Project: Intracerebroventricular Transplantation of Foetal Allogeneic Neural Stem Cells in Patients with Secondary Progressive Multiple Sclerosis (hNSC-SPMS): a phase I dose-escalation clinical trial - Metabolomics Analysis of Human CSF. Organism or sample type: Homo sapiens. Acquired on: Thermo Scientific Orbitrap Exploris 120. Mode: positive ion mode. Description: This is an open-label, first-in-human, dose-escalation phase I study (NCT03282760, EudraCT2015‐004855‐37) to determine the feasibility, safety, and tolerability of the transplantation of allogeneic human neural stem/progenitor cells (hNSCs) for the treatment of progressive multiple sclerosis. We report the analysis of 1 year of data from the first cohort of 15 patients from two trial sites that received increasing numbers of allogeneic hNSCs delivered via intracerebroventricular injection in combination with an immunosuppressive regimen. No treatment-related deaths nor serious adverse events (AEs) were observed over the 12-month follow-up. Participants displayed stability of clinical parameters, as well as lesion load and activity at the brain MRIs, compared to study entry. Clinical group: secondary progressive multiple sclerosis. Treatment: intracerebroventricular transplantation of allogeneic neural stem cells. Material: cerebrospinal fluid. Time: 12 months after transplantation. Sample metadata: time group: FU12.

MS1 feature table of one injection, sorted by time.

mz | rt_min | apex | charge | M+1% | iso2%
115.0756 | 1.85 | 2.8e5 | - | - | -
251.1253 | 1.85 | 2.0e5 | - | - | -
101.0599 | 1.85 | 1.7e5 | - | - | -
169.0842 | 1.85 | 1.6e5 | - | - | -
237.1095 | 1.85 | 1.6e5 | - | - | -
238.1412 | 1.85 | 1.5e5 | - | - | -
283.1880 | 1.85 | 1.2e5 | - | - | -
255.1565 | 1.85 | 1.1e5 | - | - | -
391.1940 | 1.85 | 7.1e4 | - | - | -
225.0605 | 1.85 | 5.8e4 | - | - | -
259.1515 | 1.85 | 5.6e5 | - | - | -
213.1418 | 1.85 | 5.6e5 | - | - | -
385.2198 | 1.85 | 5.5e5 | - | - | -
259.1151 | 1.85 | 4.3e5 | - | - | -
111.5193 | 1.85 | 4.2e5 | 1 | 16 | -
363.2378 | 1.85 | 4.0e5 | 1 | 22 | -
252.1570 | 1.85 | 3.8e5 | - | - | -
269.1723 | 1.85 | 2.9e5 | - | - | -
212.1645 | 1.85 | 1.4e5 | - | - | -
190.9794 | 1.85 | 1.4e5 | - | - | -
405.2385 | 1.85 | 1.3e5 | - | - | -
113.0963 | 1.85 | 1.3e5 | - | - | -
170.4694 | 1.85 | 8.8e4 | - | - | -
281.0993 | 1.85 | 7.3e4 | - | - | -
241.1043 | 1.85 | 7.3e4 | - | - | -
309.1307 | 1.85 | 6.6e4 | - | - | -
181.0859 | 1.85 | 6.5e4 | - | - | -
147.0309 | 1.85 | 6.1e4 | - | - | -
152.0706 | 1.85 | 5.8e4 | - | - | -
269.0993 | 1.85 | 5.7e4 | - | - | -
341.3051 | 1.85 | 5.7e4 | - | - | -
146.0601 | 1.86 | 8.3e5 | - | - | -
140.0683 | 1.86 | 3.7e5 | - | - | -
99.0138 | 1.86 | 2.2e5 | - | - | -
160.0788 | 1.86 | 1.6e5 | - | - | -
267.1201 | 1.86 | 1.5e5 | - | - | -
253.1409 | 1.86 | 1.4e5 | - | - | -
156.9906 | 1.86 | 1.3e5 | - | - | -
102.0916 | 1.86 | 1.1e5 | - | - | -
157.0860 | 1.86 | 1.0e5 | - | - | -
295.1151 | 1.86 | 9.9e4 | - | - | -
281.1356 | 1.86 | 9.8e4 | - | - | -
192.9762 | 1.86 | 8.4e4 | - | - | -
187.0965 | 1.86 | 7.6e4 | - | - | -
251.0888 | 1.86 | 6.2e4 | - | - | -
209.0784 | 1.86 | 5.9e4 | - | - | -
239.1250 | 1.86 | 5.8e4 | - | - | -
90.0083 | 1.86 | 1.6e5 | - | - | -
195.0991 | 1.86 | 1.0e5 | - | - | -
132.1020 | 1.86 | 9.4e4 | - | - | -
297.1309 | 1.86 | 6.4e4 | - | - | -
235.0708 | 1.87 | 7.4e5 | - | - | -
102.0341 | 1.87 | 4.0e5 | - | - | -
94.0452 | 1.87 | 3.4e5 | - | - | -
345.2272 | 1.87 | 1.8e5 | - | - | -
185.0796 | 1.87 | 1.3e5 | - | - | -
169.0857 | 1.87 | 1.1e5 | - | - | -
177.1022 | 1.87 | 6.0e4 | - | - | -
112.0181 | 1.87 | 8.2e5 | - | - | -
118.0864 | 1.87 | 6.8e5 | - | - | -
301.1159 | 1.87 | 6.3e5 | - | - | -
229.1911 | 1.87 | 4.4e5 | - | - | -
251.1730 | 1.87 | 2.3e5 | - | - | -
193.0836 | 1.87 | 1.9e5 | - | - | -
257.1681 | 1.87 | 1.6e5 | - | - | -
255.1199 | 1.87 | 1.4e5 | - | - | -
209.1147 | 1.87 | 1.2e5 | - | - | -
110.0603 | 1.87 | 1.1e5 | - | - | -
544.3401 | 1.87 | 1.1e5 | - | - | -
254.1362 | 1.87 | 1.1e5 | - | - | -
411.0939 | 1.87 | 9.8e4 | - | - | -
285.2424 | 1.87 | 5.0e4 | - | - | -
356.2280 | 1.88 | 7.8e5 | - | - | -
245.1285 | 1.88 | 6.6e5 | - | - | -
123.0806 | 1.88 | 2.5e5 | - | - | -
321.1309 | 1.88 | 2.5e5 | - | - | -
299.1490 | 1.88 | 1.3e5 | - | - | -
269.1378 | 1.88 | 8.4e4 | - | - | -
149.1173 | 1.88 | 6.9e5 | - | - | -
279.0970 | 1.88 | 5.1e5 | - | - | -
400.2542 | 1.88 | 5.0e5 | - | - | -
444.2805 | 1.88 | 3.1e5 | - | - | -
243.1200 | 1.88 | 2.9e5 | - | - | -
184.1332 | 1.88 | 2.2e5 | - | - | -
209.1285 | 1.88 | 2.2e5 | - | - | -
221.0784 | 1.88 | 1.5e5 | - | - | -
124.0394 | 1.88 | 7.2e4 | - | - | -
329.1596 | 1.89 | 5.8e5 | - | - | -
236.1257 | 1.89 | 3.0e5 | - | - | -
361.2222 | 1.89 | 2.9e5 | - | - | -
301.1255 | 1.89 | 2.1e5 | - | - | -
441.2461 | 1.89 | 2.0e5 | - | - | -
214.1438 | 1.89 | 1.3e5 | - | - | -
169.0860 | 1.89 | 1.1e5 | - | - | -
126.0551 | 1.89 | 9.1e4 | - | - | -
537.1498 | 1.89 | 9.0e4 | - | - | -
237.2213 | 1.89 | 5.8e4 | - | - | -
520.3402 | 1.89 | 5.2e4 | - | - | -
212.1257 | 1.89 | 6.9e5 | - | - | -
287.1465 | 1.89 | 4.2e5 | - | - | -
210.0891 | 1.89 | 3.6e5 | - | - | -
99.0137 | 1.89 | 2.3e5 | - | - | -
131.9743 | 1.89 | 2.0e5 | - | - | -
137.0962 | 1.89 | 1.8e5 | - | - | -
197.1284 | 1.89 | 1.8e5 | - | - | -
272.0581 | 1.89 | 1.7e5 | - | - | -
170.0964 | 1.89 | 1.7e5 | - | - | -
217.1911 | 1.89 | 1.7e5 | - | - | -
154.5564 | 1.89 | 1.6e5 | - | - | -
195.1126 | 1.89 | 1.6e5 | - | - | -
303.0585 | 1.89 | 1.2e5 | - | - | -
235.0940 | 1.89 | 1.2e5 | - | - | -
340.1967 | 1.89 | 1.0e5 | - | - | -
862.8531 | 1.89 | 9.2e4 | - | - | -
115.0392 | 1.89 | 7.3e4 | - | - | -
282.2791 | 1.89 | 6.7e4 | - | - | -
344.2149 | 1.89 | 5.9e4 | - | - | -
154.1227 | 1.89 | 5.4e4 | - | - | -
155.9933 | 1.89 | 5.4e4 | - | - | -
111.0806 | 1.89 | 5.4e4 | - | - | -
90.0551 | 1.89 | 5.1e4 | - | - | -
215.1254 | 1.89 | 5.7e5 | - | - | -
119.0857 | 1.89 | 4.9e5 | - | - | -
100.0759 | 1.89 | 2.8e5 | - | - | -
77.9988 | 1.89 | 1.6e5 | - | - | -
115.9643 | 1.89 | 1.4e5 | - | - | -
84.0809 | 1.89 | 1.4e5 | - | - | -
210.1466 | 1.89 | 1.3e5 | - | - | -
112.5279 | 1.89 | 8.5e4 | - | - | -
152.9949 | 1.89 | 7.8e4 | - | - | -
157.9885 | 1.89 | 7.5e4 | - | - | -
95.0857 | 1.89 | 7.0e4 | - | - | -
126.9721 | 1.89 | 6.9e4 | - | - | -
146.0811 | 1.89 | 6.6e4 | - | - | -
127.0755 | 1.89 | 6.4e4 | - | - | -
158.9861 | 1.89 | 6.2e4 | - | - | -
143.1067 | 1.89 | 5.7e4 | - | - | -
97.5145 | 1.90 | 2.9e5 | - | - | -
317.1935 | 1.90 | 2.7e5 | - | - | -
102.0552 | 1.90 | 1.8e5 | - | - | -
90.0084 | 1.90 | 1.7e5 | - | - | -
265.1046 | 1.90 | 1.3e5 | - | - | -
113.0169 | 1.90 | 1.1e5 | - | - | -
68.9935 | 1.90 | 1.0e5 | - | - | -
862.9788 | 1.90 | 8.7e4 | - | - | -
129.0911 | 1.90 | 8.1e4 | - | - | -
217.1798 | 1.90 | 7.5e4 | - | - | -
213.0758 | 1.90 | 7.4e4 | - | - | -
259.1542 | 1.90 | 7.4e4 | - | - | -
272.2301 | 1.90 | 6.9e4 | - | - | -
76.0393 | 1.90 | 5.6e4 | - | - | -
123.0918 | 1.90 | 5.2e4 | - | - | -
84.0445 | 1.90 | 3.3e5 | - | - | -
99.0139 | 1.90 | 2.5e5 | - | - | -
213.1597 | 1.90 | 2.5e5 | - | - | -
225.1094 | 1.90 | 1.7e5 | - | - | -
195.9934 | 1.90 | 1.2e5 | - | - | -
102.5094 | 1.90 | 1.0e5 | - | - | -
281.1721 | 1.90 | 9.4e4 | - | - | -
93.5040 | 1.90 | 7.3e4 | - | - | -
136.0619 | 1.90 | 7.1e4 | - | - | -
767.2029 | 1.90 | 6.9e4 | - | - | -
111.9685 | 1.90 | 6.7e4 | - | - | -
212.0473 | 1.91 | 6.6e5 | - | - | -
137.1326 | 1.91 | 2.7e5 | - | - | -
193.0836 | 1.91 | 2.4e5 | - | - | -
214.0443 | 1.91 | 2.0e5 | - | - | -
243.1571 | 1.91 | 1.9e5 | - | - | -
171.1015 | 1.91 | 1.9e5 | - | - | -
153.0910 | 1.91 | 1.4e5 | - | - | -
188.1280 | 1.91 | 6.5e4 | - | - | -
206.1151 | 1.91 | 7.3e5 | - | - | -
246.2428 | 1.91 | 7.3e5 | - | - | -
271.1515 | 1.91 | 6.1e5 | - | - | -
184.1332 | 1.91 | 3.3e5 | - | - | -
175.0341 | 1.91 | 2.9e5 | - | - | -
445.2773 | 1.91 | 1.1e5 | - | - | -
253.1043 | 1.91 | 1.1e5 | - | - | -
327.1416 | 1.91 | 1.1e5 | - | - | -
285.1305 | 1.91 | 8.1e4 | - | - | -
195.1227 | 1.91 | 7.5e4 | - | - | -
116.1071 | 1.91 | 6.7e4 | - | - | -
115.0157 | 1.91 | 6.1e4 | - | - | -
181.0859 | 1.91 | 5.8e4 | - | - | -
209.0784 | 1.91 | 5.4e4 | - | - | -
229.1044 | 1.91 | 5.4e4 | - | - | -
423.2953 | 1.91 | 5.1e4 | - | - | -
248.1258 | 1.92 | 5.8e5 | - | - | -
441.2460 | 1.92 | 2.6e5 | 1 | 27 | -
268.1519 | 1.92 | 2.1e5 | - | - | -
226.1438 | 1.92 | 2.1e5 | - | - | -
90.0085 | 1.92 | 1.6e5 | - | - | -
229.1439 | 1.92 | 6.9e4 | - | - | -
285.2035 | 1.92 | 6.2e4 | - | - | -
198.1488 | 1.92 | 5.5e5 | - | - | -
238.1413 | 1.92 | 5.1e5 | - | - | -
628.1952 | 1.92 | 4.2e5 | - | - | -
216.1594 | 1.92 | 3.7e5 | - | - | -
269.1358 | 1.92 | 3.6e5 | - | - | -
171.0992 | 1.92 | 2.4e5 | - | - | -
